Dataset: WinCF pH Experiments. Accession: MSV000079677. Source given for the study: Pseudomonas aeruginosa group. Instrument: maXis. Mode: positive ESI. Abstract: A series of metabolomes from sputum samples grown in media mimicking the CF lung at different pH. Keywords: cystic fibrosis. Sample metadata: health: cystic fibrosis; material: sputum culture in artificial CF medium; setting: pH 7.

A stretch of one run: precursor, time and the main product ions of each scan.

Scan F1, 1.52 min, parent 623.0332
{"mzs": [204.0776, 249.0573, 290.0092, 330.1717, 403.1489, 415.9789, 435.9798, 443.1604, 477.9891, 539.9951, 558.0112, 560.7694, 569.1130, 623.0335],
 "intensities": [24, 23, 23, 27, 23, 38, 24, 23, 46, 82, 26, 26, 27, 100]}

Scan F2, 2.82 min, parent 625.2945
{"mzs": [103.0000, 173.0913, 321.1779, 333.1247, 385.0758, 432.0488, 438.1937, 457.2881, 482.9204, 546.0618, 583.7913, 618.7743, 622.0295, 623.0255],
 "intensities": [12, 10, 10, 13, 11, 13, 10, 11, 10, 10, 13, 10, 100, 24]}

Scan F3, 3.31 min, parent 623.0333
{"mzs": [120.0813, 138.0559, 192.7752, 320.1254, 330.1718, 376.1848, 412.9786, 448.6676, 478.0074, 537.2415, 540.0104, 540.0901, 541.0096, 623.0340],
 "intensities": [26, 26, 25, 23, 25, 25, 26, 25, 34, 26, 63, 26, 30, 100]}

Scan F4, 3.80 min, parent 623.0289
{"mzs": [97.0645, 204.0894, 250.7506, 257.7168, 324.1668, 324.2169, 336.1831, 353.9533, 481.6811, 510.3607, 537.5352, 540.0101, 558.0078, 623.0347],
 "intensities": [30, 32, 33, 35, 31, 34, 35, 32, 33, 35, 38, 85, 35, 100]}

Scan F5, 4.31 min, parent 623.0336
{"mzs": [129.0996, 182.9755, 218.0877, 351.9567, 371.9592, 393.9742, 423.8216, 474.6747, 504.2407, 539.9976, 542.0229, 558.0149, 559.0004, 623.0308],
 "intensities": [18, 19, 19, 19, 20, 22, 22, 22, 22, 33, 21, 25, 25, 100]}

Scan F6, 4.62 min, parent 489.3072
{"mzs": [119.0841, 120.0790, 135.0825, 173.1258, 241.1809, 245.2605, 253.0477, 297.1237, 385.1704, 413.2627, 414.2600, 415.3621, 470.2939, 489.3016],
 "intensities": [41, 30, 31, 32, 30, 25, 29, 27, 27, 62, 40, 26, 40, 100]}

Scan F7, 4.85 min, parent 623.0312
{"mzs": [153.0064, 187.0823, 257.1872, 415.9680, 437.1902, 438.7307, 439.7514, 455.9872, 507.9564, 523.3433, 539.9979, 540.0145, 565.9626, 623.0267],
 "intensities": [44, 36, 42, 59, 59, 36, 37, 42, 39, 36, 83, 42, 48, 100]}

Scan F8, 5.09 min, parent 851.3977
{"mzs": [104.1107, 168.0607, 175.0350, 175.0877, 255.9111, 332.2337, 365.1138, 382.1453, 384.1452, 416.2285, 427.0240, 437.1936, 535.1470, 661.0379],
 "intensities": [17, 12, 16, 15, 12, 13, 13, 12, 12, 18, 14, 100, 13, 12]}

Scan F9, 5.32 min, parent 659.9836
{"mzs": [153.0507, 200.9205, 242.9866, 244.2599, 245.2652, 317.2149, 335.2325, 417.2299, 437.1871, 437.2213, 488.3393, 527.3391, 534.3094, 608.1357],
 "intensities": [12, 13, 11, 100, 21, 12, 11, 12, 15, 19, 12, 15, 12, 12]}

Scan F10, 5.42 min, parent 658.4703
{"mzs": [64.9818, 235.1106, 244.2616, 245.2688, 246.2515, 263.2545, 266.1554, 344.8216, 349.0757, 367.0688, 399.4658, 437.1966, 453.3829, 498.2827],
 "intensities": [6, 8, 100, 26, 8, 10, 7, 6, 9, 7, 9, 14, 6, 8]}

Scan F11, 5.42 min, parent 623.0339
{"mzs": [145.0532, 219.0254, 267.2949, 282.2779, 282.8573, 371.1359, 371.2393, 385.0380, 395.9575, 437.1957, 521.1461, 540.0051, 541.0168, 623.0402],
 "intensities": [59, 31, 31, 100, 33, 31, 30, 45, 29, 60, 31, 35, 32, 70]}

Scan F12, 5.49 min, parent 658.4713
{"mzs": [124.1102, 133.0870, 168.0659, 242.0894, 244.2627, 245.2692, 288.2821, 405.1991, 414.3288, 416.9182, 421.0398, 437.2015, 442.9429, 541.9557],
 "intensities": [14, 12, 15, 14, 100, 25, 13, 12, 13, 12, 14, 35, 12, 14]}

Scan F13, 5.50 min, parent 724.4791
{"mzs": [138.0629, 258.2409, 276.9777, 304.0785, 310.2652, 342.9675, 420.4120, 421.2602, 437.1940, 438.1970, 438.2689, 439.2043, 439.2370, 639.2551],
 "intensities": [4, 4, 4, 4, 7, 5, 4, 4, 100, 29, 4, 16, 4, 6]}

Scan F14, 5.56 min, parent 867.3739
{"mzs": [132.9770, 234.0998, 244.2582, 311.2047, 452.1310, 452.9979, 453.1675, 454.1751, 455.1665, 505.4655, 544.0634, 598.1978, 605.8403, 705.9260],
 "intensities": [5, 5, 9, 6, 6, 6, 100, 24, 12, 6, 8, 6, 5, 5]}

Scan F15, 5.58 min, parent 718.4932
{"mzs": [119.0889, 173.0317, 195.0366, 209.0054, 302.2693, 303.2747, 304.2844, 304.3364, 304.8797, 305.2867, 437.1963, 438.2021, 438.2824, 538.5139],
 "intensities": [10, 4, 5, 5, 16, 7, 100, 8, 4, 23, 13, 12, 5, 4]}

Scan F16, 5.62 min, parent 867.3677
{"mzs": [249.1006, 277.3078, 409.6717, 452.4722, 453.0347, 453.1666, 453.2490, 453.3071, 453.9462, 454.1100, 454.1713, 455.1731, 462.8435, 719.8715],
 "intensities": [4, 5, 5, 4, 4, 100, 9, 4, 4, 5, 41, 16, 4, 4]}

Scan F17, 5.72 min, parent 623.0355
{"mzs": [156.0406, 165.1611, 184.0766, 266.1093, 365.1260, 370.9013, 408.7389, 475.9785, 489.0291, 540.0036, 558.0155, 577.0822, 621.0065, 623.0321],
 "intensities": [43, 43, 76, 48, 45, 39, 48, 40, 47, 95, 38, 46, 45, 100]}

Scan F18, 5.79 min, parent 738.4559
{"mzs": [118.0842, 184.0712, 287.1585, 324.2447, 339.1743, 365.2648, 374.9278, 437.1917, 438.1944, 440.5394, 469.2458, 541.0060, 591.1626, 642.8516],
 "intensities": [12, 14, 13, 12, 13, 12, 12, 100, 46, 12, 13, 12, 13, 15]}

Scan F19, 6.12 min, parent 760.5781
{"mzs": [121.0795, 142.9467, 157.1277, 177.1052, 184.0714, 301.1459, 317.2079, 371.1733, 423.2116, 475.2262, 519.6577, 570.2173, 623.5058, 760.5869],
 "intensities": [9, 9, 9, 9, 100, 8, 12, 10, 8, 9, 10, 10, 10, 12]}

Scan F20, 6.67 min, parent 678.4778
{"mzs": [133.0869, 149.1015, 165.0879, 177.1125, 184.0706, 188.0978, 220.2178, 221.1372, 247.2051, 248.2043, 291.2285, 317.2466, 335.2642, 536.3004],
 "intensities": [100, 22, 24, 61, 59, 16, 16, 20, 23, 22, 27, 32, 23, 20]}

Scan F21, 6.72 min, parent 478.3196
{"mzs": [109.1056, 112.0844, 136.0893, 184.0770, 243.1419, 244.0757, 253.0697, 265.2706, 334.2582, 341.3073, 365.2959, 375.3020, 400.3001, 478.3180],
 "intensities": [14, 13, 17, 14, 14, 14, 14, 22, 14, 31, 13, 13, 15, 100]}

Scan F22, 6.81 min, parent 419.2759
{"mzs": [113.1347, 119.0886, 125.0017, 144.0371, 184.0723, 223.1330, 293.1374, 293.1651, 316.7513, 340.8165, 365.3257, 411.3028, 417.2502, 419.2764],
 "intensities": [6, 6, 7, 7, 8, 8, 12, 8, 7, 7, 6, 7, 9, 100]}

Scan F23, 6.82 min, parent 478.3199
{"mzs": [125.0173, 125.0795, 164.1409, 184.0675, 210.0908, 235.0277, 264.2707, 317.2148, 341.3073, 342.2418, 446.3453, 476.2535, 476.3110, 478.3222],
 "intensities": [9, 10, 9, 9, 9, 8, 10, 9, 20, 9, 10, 9, 10, 100]}

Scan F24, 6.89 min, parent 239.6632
{"mzs": [105.0368, 119.0628, 155.0296, 158.0912, 164.0903, 164.1515, 165.0973, 174.1029, 183.1021, 186.0023, 203.1126, 204.1194, 210.1017, 218.1366],
 "intensities": [56, 46, 44, 45, 47, 49, 65, 49, 46, 72, 65, 60, 51, 100]}

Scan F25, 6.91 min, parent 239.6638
{"mzs": [105.0343, 111.1143, 135.0802, 137.0766, 140.0952, 154.1127, 165.1012, 165.1206, 167.1575, 204.1145, 204.1400, 204.1656, 217.2316, 218.1355],
 "intensities": [36, 25, 24, 33, 82, 30, 41, 26, 25, 64, 25, 24, 28, 100]}

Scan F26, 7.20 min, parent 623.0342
{"mzs": [184.0800, 198.1942, 270.3126, 271.2283, 272.2236, 321.2410, 321.2839, 332.9984, 350.2463, 526.4182, 540.0118, 590.5599, 595.1335, 623.0306],
 "intensities": [39, 50, 60, 84, 48, 100, 40, 37, 60, 38, 39, 48, 42, 67]}

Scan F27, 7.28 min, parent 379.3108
{"mzs": [97.0645, 110.1066, 119.0475, 124.9375, 133.0996, 149.0979, 150.0728, 175.1085, 175.1611, 195.0918, 217.1904, 324.3497, 359.3216, 379.3080],
 "intensities": [12, 13, 14, 12, 19, 12, 12, 13, 13, 14, 16, 12, 15, 100]}

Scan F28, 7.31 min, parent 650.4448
{"mzs": [138.0533, 170.1309, 176.0171, 184.0732, 185.0826, 198.8915, 205.0904, 270.3149, 361.2268, 377.2677, 477.0985, 509.4572, 510.4482, 631.3331],
 "intensities": [15, 16, 13, 100, 13, 13, 14, 12, 13, 13, 15, 15, 16, 13]}

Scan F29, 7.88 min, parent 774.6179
{"mzs": [103.9908, 133.0863, 140.0755, 140.0836, 173.9449, 177.1106, 184.0715, 185.0719, 221.1420, 264.2641, 299.2873, 322.1833, 340.3284, 459.3093],
 "intensities": [7, 11, 5, 7, 5, 12, 100, 5, 5, 8, 8, 5, 5, 5]}

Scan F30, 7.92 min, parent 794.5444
{"mzs": [175.1139, 184.0723, 185.0747, 197.0374, 340.1605, 495.4005, 502.5020, 535.4622, 605.5513, 608.5582, 617.5314, 676.5961, 736.4143, 791.6373],
 "intensities": [10, 100, 11, 9, 9, 21, 10, 10, 9, 10, 11, 9, 9, 9]}
